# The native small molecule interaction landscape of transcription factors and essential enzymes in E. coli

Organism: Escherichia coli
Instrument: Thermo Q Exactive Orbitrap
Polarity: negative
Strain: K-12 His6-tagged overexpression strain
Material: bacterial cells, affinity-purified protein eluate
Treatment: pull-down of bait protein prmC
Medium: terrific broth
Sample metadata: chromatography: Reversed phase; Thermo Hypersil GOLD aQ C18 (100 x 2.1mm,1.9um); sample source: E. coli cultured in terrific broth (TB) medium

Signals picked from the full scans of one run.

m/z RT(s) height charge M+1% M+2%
453.270 547 9.7e5 1 29 -
379.268 549 2.2e5 - - -
116.933 551 5.4e5 - - -
151.042 551 1.7e5 - - -
528.247 551 1.5e5 - - -
535.312 551 1.4e5 - - -
265.036 556 1.4e5 - - -
297.047 558 3.2e5 - - -
445.240 558 1.6e5 - - -
451.547 558 1.5e5 - - -
378.276 559 1.6e6 - - -
511.257 559 8.0e5 - - -
501.229 559 3.3e5 - - -
265.263 559 2.1e5 - - -
347.171 559 1.6e5 - - -
435.260 560 8.2e5 1 23 -
391.288 560 5.1e5 - - -
275.150 560 1.4e5 - - -
373.150 560 1.4e5 - - -
451.038 567 1.6e5 - - -
746.462 568 1.6e5 - - -
825.107 569 1.0e6 - - -
242.176 569 2.6e5 - - -
265.032 569 2.0e5 - - -
167.034 569 1.7e5 - - -
586.278 581 1.4e5 - - -
265.265 582 1.9e5 - - -
803.196 586 2.5e6 1 68 65
387.097 586 2.4e5 - - -
165.040 588 9.2e6 1 4 6
149.008 588 2.0e6 - - -
166.039 588 8.0e5 - - -
793.167 588 4.8e5 1 66 96
820.186 588 2.4e5 1 66 -
150.008 588 2.1e5 - - -
239.059 589 1.1e7 - - -
223.028 589 6.4e6 1 3 10
313.078 589 3.4e6 - - -
240.058 589 1.5e6 - - -
241.056 589 1.1e6 - - -
224.027 589 8.8e5 - - -
297.047 589 6.2e5 1 20 -
314.077 589 5.8e5 - - -
315.075 589 4.4e5 - - -
877.215 592 2.6e6 1 71 64
894.205 592 4.0e5 1 81 62
1119.712 592 2.8e5 1 91 -
265.030 592 2.0e5 - - -
451.031 592 1.8e5 - - -
869.184 593 6.8e5 1 52 42
868.187 593 5.5e5 - - -
867.186 593 5.4e5 - - -
